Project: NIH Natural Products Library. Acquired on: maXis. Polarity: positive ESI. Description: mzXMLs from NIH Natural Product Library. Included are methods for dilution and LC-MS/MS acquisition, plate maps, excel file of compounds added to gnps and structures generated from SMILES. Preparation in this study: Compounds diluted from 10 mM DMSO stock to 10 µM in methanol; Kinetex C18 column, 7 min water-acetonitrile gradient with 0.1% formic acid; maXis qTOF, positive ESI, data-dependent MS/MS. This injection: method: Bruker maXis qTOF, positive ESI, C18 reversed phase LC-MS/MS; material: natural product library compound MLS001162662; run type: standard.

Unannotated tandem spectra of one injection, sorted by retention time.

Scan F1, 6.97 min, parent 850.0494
<peaks>
185.8966;494
233.0711;461
489.3550;637
549.7724;593
655.9898;472
675.9954;758
792.3246;539
808.0059;1000
809.9797;659
817.5424;637
</peaks>

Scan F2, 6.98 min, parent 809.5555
<peaks>
158.9609;369
222.2012;339
441.7535;303
495.2372;244
522.3058;274
616.6130;202
710.8777;232
718.5185;226
759.0997;268
809.5566;1000
</peaks>

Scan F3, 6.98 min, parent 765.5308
<peaks>
101.8499;222
128.0820;190
179.0969;218
272.0126;227
289.9025;190
367.1728;227
411.8283;190
440.8839;208
611.8677;199
765.5311;1000
</peaks>

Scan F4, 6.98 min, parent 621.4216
<peaks>
135.0004;258
215.0677;338
215.1173;305
219.1441;318
320.1600;271
325.0109;338
534.4478;318
619.1263;338
619.4131;523
621.4169;1000
</peaks>

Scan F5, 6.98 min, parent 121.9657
<peaks>
106.0679;385
107.0740;1000
120.0772;218
</peaks>

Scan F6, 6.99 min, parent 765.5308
<peaks>
191.9698;210
279.7885;229
330.2383;210
388.7937;206
471.2451;206
502.9519;215
521.8283;210
679.4308;201
684.4255;224
765.5370;1000
</peaks>

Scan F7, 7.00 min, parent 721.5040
<peaks>
197.9754;259
259.0377;288
302.9005;276
311.9150;241
333.1345;282
364.9033;271
385.1915;235
656.8669;282
668.7188;235
721.5022;1000
</peaks>

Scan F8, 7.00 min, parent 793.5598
<peaks>
234.1024;173
276.6976;152
276.9227;117
508.9105;155
539.7570;129
562.4496;152
631.7643;123
758.9572;179
790.5497;147
793.5601;1000
</peaks>

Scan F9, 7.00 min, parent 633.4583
<peaks>
209.0451;245
218.0847;245
226.9526;350
235.0382;276
282.1037;282
580.9565;307
587.1470;276
597.3545;276
631.0741;362
633.4507;1000
</peaks>

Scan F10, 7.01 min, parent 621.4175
<peaks>
170.9948;430
335.3323;364
418.0395;331
531.3098;405
614.9536;388
618.6263;339
619.4199;620
619.8199;347
619.8937;463
621.4180;1000
</peaks>

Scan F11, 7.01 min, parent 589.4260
<peaks>
96.9196;449
117.0927;490
123.9509;449
169.0483;469
245.1003;500
329.2371;510
494.7635;582
557.3445;459
586.6552;500
589.4262;1000
</peaks>

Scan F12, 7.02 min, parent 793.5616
<peaks>
141.0021;66
226.9501;69
258.8519;75
293.0934;76
326.8435;62
358.8718;65
369.2657;70
490.9458;65
641.4517;64
793.5629;1000
</peaks>

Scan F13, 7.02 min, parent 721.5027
<peaks>
156.0932;174
158.9659;197
184.8803;163
263.8747;167
265.0594;159
275.8870;178
356.1208;163
385.1930;178
465.1641;155
721.5032;1000
</peaks>

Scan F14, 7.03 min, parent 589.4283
<peaks>
125.0947;373
175.9571;347
282.2909;398
312.2851;373
580.2946;347
586.7997;347
586.8638;407
587.3544;542
587.8610;365
589.4202;1000
</peaks>

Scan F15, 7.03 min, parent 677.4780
<peaks>
128.9529;104
156.9572;87
193.1215;99
362.1634;85
416.8358;99
547.3717;110
625.7205;95
674.4284;95
675.9064;93
677.4833;1000
</peaks>

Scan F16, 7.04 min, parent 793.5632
<peaks>
139.9122;114
142.9395;123
148.9261;129
163.0242;123
216.9222;117
217.1010;140
311.9229;114
750.9611;134
791.5346;114
793.5620;1000
</peaks>

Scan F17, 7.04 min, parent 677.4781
<peaks>
173.0151;77
244.8448;69
251.1005;68
311.2588;75
338.9245;78
368.9406;74
374.9478;80
405.0745;66
644.9339;69
677.4838;1000
</peaks>

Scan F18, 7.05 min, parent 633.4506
<peaks>
214.1084;154
216.9251;141
219.0703;151
259.0825;141
431.2456;135
586.6549;154
599.8919;157
600.3688;172
630.6889;166
633.4535;1000
</peaks>

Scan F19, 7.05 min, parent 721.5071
<peaks>
106.9479;260
120.0008;299
132.9868;260
150.9783;254
262.9634;254
282.2808;294
300.9068;237
434.0856;254
474.9420;271
721.5054;1000
</peaks>

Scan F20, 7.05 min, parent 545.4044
<peaks>
115.9626;400
147.0062;323
187.0979;385
218.0816;354
249.0076;315
261.9738;415
270.8422;392
293.1239;369
520.9692;354
545.4045;1000
</peaks>

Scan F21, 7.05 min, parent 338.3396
<peaks>
104.9953;607
149.1254;1000
161.0177;625
228.1114;232
320.1136;536
338.3421;661
</peaks>

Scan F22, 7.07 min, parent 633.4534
<peaks>
220.9332;52
226.9472;58
280.9682;52
303.1566;58
306.8141;56
371.4412;52
475.2370;51
525.2072;62
615.8866;84
633.4550;1000
</peaks>

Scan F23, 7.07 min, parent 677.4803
<peaks>
158.9684;289
213.1077;272
220.9391;233
333.9595;283
397.1342;311
428.2377;228
438.9051;222
648.4313;278
667.4324;228
677.4764;1000
</peaks>

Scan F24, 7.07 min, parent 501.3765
<peaks>
143.0728;226
158.9609;249
221.0634;194
253.1136;161
371.1728;189
373.2540;161
397.1580;152
415.1772;184
480.2224;171
501.3740;1000
</peaks>

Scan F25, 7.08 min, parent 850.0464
<peaks>
150.9343;206
156.9771;202
260.9503;184
324.7920;184
449.1973;235
503.9521;198
655.9977;177
807.9946;1000
808.9968;272
809.0905;180
</peaks>

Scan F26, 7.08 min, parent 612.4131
<peaks>
192.9970;132
256.2518;103
283.2581;105
289.0728;154
385.1992;127
457.2309;100
593.3071;192
609.3350;105
609.5264;127
612.4152;1000
</peaks>

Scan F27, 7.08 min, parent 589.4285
<peaks>
172.0426;169
175.1317;199
190.1211;133
193.0993;125
319.2595;136
349.1800;127
487.8283;127
556.8839;122
587.3068;150
589.4340;1000
</peaks>

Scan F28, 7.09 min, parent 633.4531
<peaks>
128.9552;80
171.0546;82
247.8782;85
305.2449;87
399.1874;85
484.1426;83
569.3098;82
586.9683;91
592.3427;91
633.4536;1000
</peaks>

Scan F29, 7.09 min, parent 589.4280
<peaks>
166.0956;100
234.2759;96
283.2715;65
310.3171;69
311.2799;60
353.2719;74
400.2937;63
525.1843;60
554.8239;79
589.4304;1000
</peaks>

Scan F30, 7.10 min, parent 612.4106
<peaks>
142.9395;123
144.0745;130
147.0038;107
158.9684;95
211.0469;97
349.1689;125
362.7695;109
609.8556;116
610.3668;97
612.4144;1000
</peaks>

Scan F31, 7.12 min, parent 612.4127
<peaks>
184.8829;146
234.0779;97
286.0081;95
291.1779;97
506.3720;95
586.1776;105
596.8171;90
604.8376;101
609.8603;103
612.4086;1000
</peaks>

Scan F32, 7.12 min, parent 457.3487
<peaks>
121.0650;292
131.0885;336
133.0625;328
150.1162;241
339.3276;358
356.2108;307
387.2409;219
393.2131;219
455.3133;263
457.3493;1000
</peaks>

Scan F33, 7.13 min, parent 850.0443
<peaks>
165.9469;235
185.0453;257
267.0135;267
464.5587;257
485.6546;294
712.3746;241
755.6156;278
804.3078;257
808.0046;1000
827.2908;246
</peaks>

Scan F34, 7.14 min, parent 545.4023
<peaks>
123.0992;54
131.0885;52
295.2370;59
375.0248;63
464.0484;52
517.0786;54
541.2559;56
542.6191;67
543.2720;79
545.4013;1000
</peaks>

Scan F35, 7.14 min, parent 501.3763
<peaks>
123.1168;96
163.1258;86
167.0641;96
281.1683;84
304.1436;103
379.1544;89
397.1540;121
415.1891;93
452.4258;86
501.3743;1000
</peaks>

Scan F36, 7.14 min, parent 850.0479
<peaks>
275.8902;239
309.9294;252
328.9734;234
386.8141;193
429.9404;202
431.9567;239
808.0024;1000
809.0097;266
809.9794;271
834.5599;197
</peaks>

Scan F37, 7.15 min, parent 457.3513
<peaks>
135.0027;128
140.0700;135
171.0103;142
219.0998;138
289.1708;177
296.9391;195
312.6614;188
373.1732;135
390.2194;206
457.3519;1000
</peaks>

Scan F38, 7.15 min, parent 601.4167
<peaks>
117.0905;812
133.0831;924
185.0779;943
191.0883;962
210.0707;962
238.9201;830
240.0998;868
281.9431;962
447.3135;1000
599.8790;868
</peaks>

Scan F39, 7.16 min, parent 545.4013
<peaks>
119.0999;113
163.0750;127
189.1262;143
306.2438;151
347.1712;151
362.9250;132
415.0375;149
476.2008;160
487.0858;124
545.3990;1000
</peaks>

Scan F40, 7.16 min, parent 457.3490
<peaks>
116.0526;119
203.1760;140
225.9971;119
241.1465;119
312.1690;128
316.8459;140
371.1559;154
399.2472;128
455.3475;122
457.3465;1000
</peaks>

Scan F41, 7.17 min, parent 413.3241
<peaks>
139.8840;224
153.0643;333
172.1157;236
177.1578;281
182.0630;253
199.1674;264
313.2073;230
314.9392;230
396.4167;305
413.3218;1000
</peaks>

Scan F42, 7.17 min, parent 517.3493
<peaks>
120.9884;750
124.0794;982
139.0801;910
167.0693;1000
172.1131;571
175.9545;696
232.0755;607
263.1897;678
268.8838;875
362.8568;589
</peaks>

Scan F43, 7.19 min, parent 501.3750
<peaks>
140.0819;79
165.0881;72
184.8831;71
270.2727;72
339.0529;74
352.9243;87
381.0699;71
463.1944;116
494.4405;71
501.3784;1000
</peaks>

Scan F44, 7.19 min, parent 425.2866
<peaks>
171.0625;450
184.8902;420
198.1519;480
225.1184;520
226.1528;490
299.1763;380
350.0622;380
368.2072;340
381.2875;410
425.2857;1000
</peaks>

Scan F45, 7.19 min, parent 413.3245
<peaks>
107.9651;104
153.0545;149
213.1282;122
257.7165;152
273.1467;113
276.2079;131
312.1902;131
371.1632;110
375.1832;131
413.3254;1000
</peaks>

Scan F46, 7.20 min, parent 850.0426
<peaks>
158.9635;274
177.1128;274
231.0610;320
322.1218;274
362.9366;261
460.9712;261
513.1986;261
808.0088;1000
809.0058;288
812.9339;281
</peaks>

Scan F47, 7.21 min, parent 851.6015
<peaks>
175.0395;106
195.2488;94
287.1269;104
342.7866;90
347.1376;90
350.8595;90
407.0078;122
571.8060;118
807.9966;256
851.6044;1000
</peaks>

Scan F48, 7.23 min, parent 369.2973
<peaks>
140.9855;280
215.1728;269
235.7956;198
238.1394;319
244.0887;203
276.0027;280
321.2900;181
324.3296;220
325.3232;192
369.2921;1000
</peaks>

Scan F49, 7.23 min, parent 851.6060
<peaks>
122.1053;73
225.0765;70
320.9547;73
422.9003;73
427.7726;83
469.8765;77
588.7106;78
667.0985;67
808.0016;266
851.6051;1000
</peaks>

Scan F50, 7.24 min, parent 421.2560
<peaks>
97.0627;367
125.0590;428
135.0436;592
135.0814;561
149.1133;439
153.0522;1000
154.0633;531
249.1181;439
357.1545;428
361.2209;377
</peaks>

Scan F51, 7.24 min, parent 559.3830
<peaks>
98.0673;287
159.1492;293
185.0076;331
211.0267;287
301.1280;280
361.1301;268
528.5012;280
557.2693;408
557.3680;293
559.3784;1000
</peaks>

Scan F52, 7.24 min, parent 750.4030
<peaks>
148.9797;194
158.9659;203
200.1264;237
363.2172;203
511.2345;220
672.9666;203
709.3821;1000
710.3913;521
711.3777;621
712.3700;371
</peaks>

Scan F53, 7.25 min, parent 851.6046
<peaks>
158.9660;82
306.8991;105
320.8621;93
324.9285;84
460.9883;100
675.9595;151
754.0196;84
807.9977;294
809.0161;87
851.6053;1000
</peaks>

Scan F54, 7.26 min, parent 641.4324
<peaks>
158.9660;112
185.0780;83
252.8383;81
284.2709;85
299.2796;89
447.2833;85
528.9727;85
639.3209;116
639.8896;95
641.4359;1000
</peaks>

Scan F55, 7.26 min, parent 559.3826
<peaks>
123.9354;900
205.0528;820
241.9107;760
283.2750;880
329.2227;780
448.0972;960
551.3231;820
557.6266;1000
557.8522;840
559.3845;980
</peaks>

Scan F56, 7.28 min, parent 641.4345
<peaks>
149.0914;119
158.9609;128
173.1252;133
283.2610;227
326.2766;200
353.8297;123
471.2500;185
606.8907;111
639.3660;123
641.4326;1000
</peaks>

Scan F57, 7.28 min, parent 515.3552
<peaks>
128.9869;247
154.1274;242
161.0960;202
272.7652;202
302.8712;192
450.3075;217
478.8888;258
513.2706;187
513.3472;177
515.3580;1000
</peaks>

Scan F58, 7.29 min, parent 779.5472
<peaks>
160.9824;239
175.9624;209
203.0824;222
282.7794;217
348.1767;204
354.8637;209
412.8913;209
546.9015;226
777.6006;209
779.5432;1000
</peaks>

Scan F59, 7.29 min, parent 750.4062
<peaks>
315.1512;238
323.2587;252
437.1848;281
693.3532;291
694.3550;295
696.3384;405
709.3754;867
710.3973;1000
711.3741;438
712.3925;338
</peaks>

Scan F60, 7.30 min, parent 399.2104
<peaks>
105.9889;578
107.9651;1000
136.1151;922
150.0822;594
153.0889;641
156.1363;609
161.1289;578
178.1181;625
243.0729;594
283.2648;625
</peaks>

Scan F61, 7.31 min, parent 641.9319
<peaks>
116.0741;257
123.9864;246
133.9917;303
135.0074;309
197.1474;309
283.2642;349
286.0555;234
630.1993;280
639.4026;326
641.9363;1000
</peaks>

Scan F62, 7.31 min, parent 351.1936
<peaks>
127.0771;344
140.9099;545
151.1496;162
160.0217;434
166.0521;404
175.0132;455
243.0325;495
283.2347;424
349.1825;1000
</peaks>

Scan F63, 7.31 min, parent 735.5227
<peaks>
157.1218;149
158.9608;130
259.9065;113
311.9440;115
318.9219;155
327.9275;124
397.1264;118
424.3135;138
685.6288;135
735.5217;1000
</peaks>

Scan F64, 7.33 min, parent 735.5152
<peaks>
129.9879;121
173.1303;101
220.9302;116
289.0118;114
353.1934;114
358.3359;106
648.5580;111
652.9092;109
699.0036;119
735.5183;1000
</peaks>

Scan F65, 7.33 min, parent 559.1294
<peaks>
184.8908;685
258.9031;575
282.2759;685
297.1484;644
344.0479;644
381.9716;616
470.8951;644
485.1111;657
557.3538;1000
559.1340;603
</peaks>

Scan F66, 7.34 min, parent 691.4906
<peaks>
184.8965;113
195.1069;123
226.9256;116
312.3062;165
319.1849;118
332.2559;155
477.3307;126
605.4043;187
689.3705;212
691.4910;1000
</peaks>

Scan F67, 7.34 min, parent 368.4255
<peaks>
95.0088;152
121.0366;172
174.1401;219
308.1485;160
324.3223;164
325.1795;184
329.2370;215
337.1863;160
366.1932;145
368.4227;1000
</peaks>

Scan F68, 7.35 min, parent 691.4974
<peaks>
181.0466;92
297.1792;96
311.2939;90
344.8753;96
359.8412;94
380.6694;100
605.4321;177
626.0189;124
689.4225;92
691.4957;1000
</peaks>

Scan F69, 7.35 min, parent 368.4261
<peaks>
105.0646;143
141.0871;132
149.1351;140
169.0301;147
184.8829;129
189.9317;132
213.1745;191
270.2365;173
281.0415;118
368.4237;1000
</peaks>

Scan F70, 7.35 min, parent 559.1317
<peaks>
112.0271;598
184.8938;393
213.0099;402
309.8593;505
327.1996;448
375.0749;439
484.1206;467
538.6290;523
557.3449;421
559.1339;1000
</peaks>

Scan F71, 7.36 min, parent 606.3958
<peaks>
129.9969;305
350.9525;281
400.9908;299
560.9916;287
574.3738;274
576.2499;287
586.6500;274
603.4106;287
604.4376;372
606.3962;1000
</peaks>

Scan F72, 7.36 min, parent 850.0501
<peaks>
158.9633;568
167.9631;371
288.9258;394
315.9430;341
317.9414;371
411.9291;364
513.0809;333
788.0330;326
808.0015;1000
847.6165;311
</peaks>

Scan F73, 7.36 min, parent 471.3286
<peaks>
116.0547;343
128.1472;286
164.9970;350
172.1187;350
230.8944;322
238.0379;343
301.0725;286
469.3068;293
469.3845;329
471.3253;1000
</peaks>

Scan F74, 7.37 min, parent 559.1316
<peaks>
101.0601;421
117.1143;329
142.9420;342
174.9079;329
218.0788;362
311.2975;335
312.1866;309
513.2886;368
557.3022;421
559.1284;1000
</peaks>

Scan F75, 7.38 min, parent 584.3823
<peaks>
184.8913;172
185.0509;164
226.9496;145
388.8172;176
421.2706;215
471.3445;188
527.9568;152
549.3339;168
582.3101;145
584.3802;1000
</peaks>

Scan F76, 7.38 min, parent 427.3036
<peaks>
145.0389;532
161.0859;404
175.0316;489
183.1147;415
311.2966;575
315.0452;394
365.1808;426
391.1913;564
412.2040;649
427.3090;1000
</peaks>

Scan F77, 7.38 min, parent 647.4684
<peaks>
175.9439;102
340.7996;104
430.7746;104
471.9409;133
503.3179;102
561.3786;135
584.3915;108
609.8410;108
645.3992;123
647.4686;1000
</peaks>

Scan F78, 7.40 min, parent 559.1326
<peaks>
95.1331;935
102.0671;1000
226.9557;823
250.1838;871
287.1473;871
309.1313;806
470.8824;839
557.3011;823
557.4387;790
557.6314;952
</peaks>

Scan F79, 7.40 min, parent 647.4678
<peaks>
116.0527;223
233.0986;182
259.9837;174
269.2561;178
331.3570;190
385.1800;215
511.3157;182
611.9321;202
645.5158;247
647.4684;1000
</peaks>

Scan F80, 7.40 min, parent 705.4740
<peaks>
306.9062;213
334.1781;252
367.9552;228
371.1692;218
374.1662;203
401.2025;233
618.4335;238
619.1663;282
673.9120;208
705.4767;1000
</peaks>

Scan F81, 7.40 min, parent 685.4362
<peaks>
108.0872;828
176.0707;641
294.8749;969
298.2682;734
341.0570;656
405.2151;656
423.1583;688
619.4733;641
683.3640;750
683.4519;1000
</peaks>

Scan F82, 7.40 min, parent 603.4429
<peaks>
110.0390;122
117.0949;126
201.0765;107
232.8981;107
274.1378;198
299.0765;107
517.3620;153
542.3438;110
601.6874;162
603.4431;1000
</peaks>

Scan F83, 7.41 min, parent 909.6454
<peaks>
161.0200;105
189.8716;110
301.2144;105
326.9732;103
341.0276;115
357.1058;117
405.1309;115
406.3296;119
413.8951;103
909.6502;1000
</peaks>

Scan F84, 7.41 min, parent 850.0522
<peaks>
158.9710;284
186.1138;343
203.0542;266
236.9462;302
308.8969;308
311.3012;278
371.1692;290
439.1640;290
781.5270;349
808.0040;1000
</peaks>

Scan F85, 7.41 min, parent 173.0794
<peaks>
119.0587;330
131.0658;202
138.9488;106
142.0772;340
145.0725;245
156.0758;575
157.0818;426
158.0939;500
159.0915;1000
160.0998;340
</peaks>

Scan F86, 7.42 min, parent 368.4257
<peaks>
129.0864;111
174.8527;111
201.1668;97
257.0555;127
288.1498;119
295.2099;92
301.2075;100
319.6689;105
325.3341;100
368.4235;1000
</peaks>

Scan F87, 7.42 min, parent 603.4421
<peaks>
201.1301;134
213.0120;127
274.1458;176
292.1398;111
337.9471;111
413.3891;150
510.8702;129
564.3537;114
599.9434;186
603.4400;1000
</peaks>

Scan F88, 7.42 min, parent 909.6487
<peaks>
129.9902;93
134.9958;80
224.9154;103
246.0954;86
248.1260;82
256.2297;78
355.0738;86
401.9203;84
508.1566;80
909.6419;1000
</peaks>

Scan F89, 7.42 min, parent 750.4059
<peaks>
331.1577;163
653.3266;152
693.3441;157
693.3647;163
694.3776;235
695.3411;184
709.3818;1000
710.3787;661
711.3844;664
712.3961;216
</peaks>

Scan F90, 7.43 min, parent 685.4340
<peaks>
123.9443;195
144.9191;270
155.0555;274
184.8971;217
223.8748;243
275.1174;195
540.1318;221
560.8319;195
628.3922;203
685.4276;1000
</peaks>

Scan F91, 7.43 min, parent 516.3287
<peaks>
113.0406;299
119.0522;306
174.1270;340
184.8966;293
248.1291;1000
275.1735;299
344.1862;388
404.2083;299
477.2484;347
513.6045;381
</peaks>

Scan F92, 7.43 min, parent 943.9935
<peaks>
144.9335;548
165.0099;473
200.8536;419
216.9223;441
226.9601;1000
243.9478;817
291.8273;473
435.1772;602
561.1478;527
942.1324;462
</peaks>

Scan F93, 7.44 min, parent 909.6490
<peaks>
199.0973;88
226.9530;88
255.9463;93
284.8081;95
295.1245;109
390.8846;105
469.9630;91
712.3065;93
779.5754;91
909.6461;1000
</peaks>

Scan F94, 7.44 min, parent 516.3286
<peaks>
119.0479;768
166.0984;754
268.9851;667
289.1305;667
331.7919;783
427.1309;783
457.3207;739
460.2751;811
479.7780;841
514.2814;1000
</peaks>

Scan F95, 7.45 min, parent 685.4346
<peaks>
107.9672;271
275.1505;318
281.1486;240
288.9241;245
373.2128;250
461.1679;245
518.3699;245
683.4599;292
683.8793;276
685.4367;1000
</peaks>

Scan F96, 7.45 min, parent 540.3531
<peaks>
131.1661;516
173.0781;453
229.0415;495
254.1662;474
328.1079;579
427.2091;484
433.9533;484
488.3081;495
517.9440;568
540.3531;1000
</peaks>

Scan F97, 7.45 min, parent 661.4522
<peaks>
117.0981;439
182.9128;280
184.8895;312
200.8705;293
218.0495;287
244.9789;306
252.0447;306
287.0597;357
615.4377;306
661.4439;1000
</peaks>

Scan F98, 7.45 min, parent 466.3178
<peaks>
109.1119;354
161.1012;449
171.1459;370
204.0054;346
265.0822;362
347.1827;354
371.2306;386
386.2159;449
427.2625;362
466.3243;1000
</peaks>

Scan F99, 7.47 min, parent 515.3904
<peaks>
109.1056;92
116.0527;79
133.0810;92
156.1778;88
201.1753;81
202.1193;130
334.0725;94
367.9285;81
371.1539;88
515.3869;1000
</peaks>

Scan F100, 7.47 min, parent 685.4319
<peaks>
188.0358;269
255.2303;226
262.1254;222
269.1255;197
285.2079;226
314.6886;201
337.0998;201
553.3205;205
683.4551;214
685.4291;1000
</peaks>

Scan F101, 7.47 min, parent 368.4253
<peaks>
150.8880;87
184.8831;99
184.9914;74
202.9521;83
221.2352;76
241.0991;88
328.7210;81
331.1613;74
342.0906;96
368.4230;1000
</peaks>

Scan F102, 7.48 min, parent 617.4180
<peaks>
162.0170;245
323.2338;224
326.0776;245
429.2808;224
443.2946;291
465.2244;281
566.3318;250
593.2881;230
615.3901;230
617.4240;1000
</peaks>

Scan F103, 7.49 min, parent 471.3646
<peaks>
116.0532;84
123.9599;62
172.1136;121
205.0587;100
250.0656;67
279.9919;65
383.3504;64
385.2232;52
449.1093;76
471.3673;1000
</peaks>

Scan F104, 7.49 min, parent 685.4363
<peaks>
123.1170;117
130.0017;131
298.1343;142
479.1681;150
575.7637;128
604.8190;123
625.8158;125
651.4462;158
683.4016;144
685.4372;1000
</peaks>

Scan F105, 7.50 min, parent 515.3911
<peaks>
112.9709;114
134.0794;116
271.1178;111
283.0442;158
284.8149;132
290.8389;147
481.3184;111
513.3183;134
513.6184;168
515.3936;1000
</peaks>

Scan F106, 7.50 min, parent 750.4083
<peaks>
367.2380;159
693.3500;245
693.4019;141
694.3477;169
695.3359;240
709.3794;1000
710.3872;778
711.3751;750
712.3750;136
712.3923;245
</peaks>

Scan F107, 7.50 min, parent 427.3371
<peaks>
151.0054;156
215.0796;228
216.0352;263
257.1195;165
311.3014;174
312.3030;152
324.8570;214
326.1713;237
389.1984;223
427.3400;1000
</peaks>

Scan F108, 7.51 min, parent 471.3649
<peaks>
116.0526;248
172.1138;474
191.0969;111
211.8431;114
252.8291;123
360.8885;117
399.1006;114
402.1562;114
468.7991;170
471.3631;1000
</peaks>

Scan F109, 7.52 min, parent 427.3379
<peaks>
107.0819;94
110.9261;99
215.0943;99
220.9335;99
221.1199;106
250.2501;97
311.2955;260
355.2317;106
371.1640;99
427.3394;1000
</peaks>

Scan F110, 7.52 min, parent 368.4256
<peaks>
107.9694;92
144.0556;85
146.1029;83
216.8493;105
231.0128;102
261.2209;83
277.7252;117
302.2207;88
357.0835;109
368.4225;1000
</peaks>

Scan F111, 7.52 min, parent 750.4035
<peaks>
308.2852;115
329.0823;111
653.3088;162
693.3472;285
694.3538;143
695.3544;156
709.3768;1000
710.3844;685
711.3813;676
712.3884;309
</peaks>

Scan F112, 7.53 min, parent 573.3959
<peaks>
116.0807;402
336.3139;394
371.1810;418
526.3079;385
535.3737;336
563.0074;459
570.6888;361
571.3488;369
571.8876;426
573.3991;1000
</peaks>

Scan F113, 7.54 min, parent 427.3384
<peaks>
138.1313;121
155.0011;87
233.7921;89
262.3286;85
271.8426;82
309.2890;87
373.2738;101
380.3906;114
410.4325;114
427.3401;1000
</peaks>

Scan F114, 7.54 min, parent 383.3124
<peaks>
159.1469;154
243.0235;146
246.2018;187
297.2861;138
298.1721;175
309.1700;146
313.2077;195
335.1942;142
379.3470;171
383.3155;1000
</peaks>

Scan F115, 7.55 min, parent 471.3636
<peaks>
116.0571;596
172.1154;1000
184.8880;717
200.8622;556
288.0487;495
408.4309;455
411.2474;424
431.1512;565
445.7749;444
471.3646;909
</peaks>

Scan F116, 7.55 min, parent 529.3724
<peaks>
107.9652;166
123.1237;232
199.1480;162
244.8451;158
391.1917;166
410.8156;158
491.2772;162
494.7640;187
526.3124;199
529.3696;1000
</peaks>

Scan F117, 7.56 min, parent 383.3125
<peaks>
137.9793;230
158.9587;319
159.1218;333
173.0076;252
173.0809;252
295.2103;230
324.3229;252
354.3471;215
368.2191;326
383.3120;1000
</peaks>

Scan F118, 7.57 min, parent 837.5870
<peaks>
173.1202;222
299.9346;217
583.9596;222
589.0739;253
656.8936;213
675.9839;226
710.3591;213
834.0501;226
836.0171;312
837.5867;1000
</peaks>
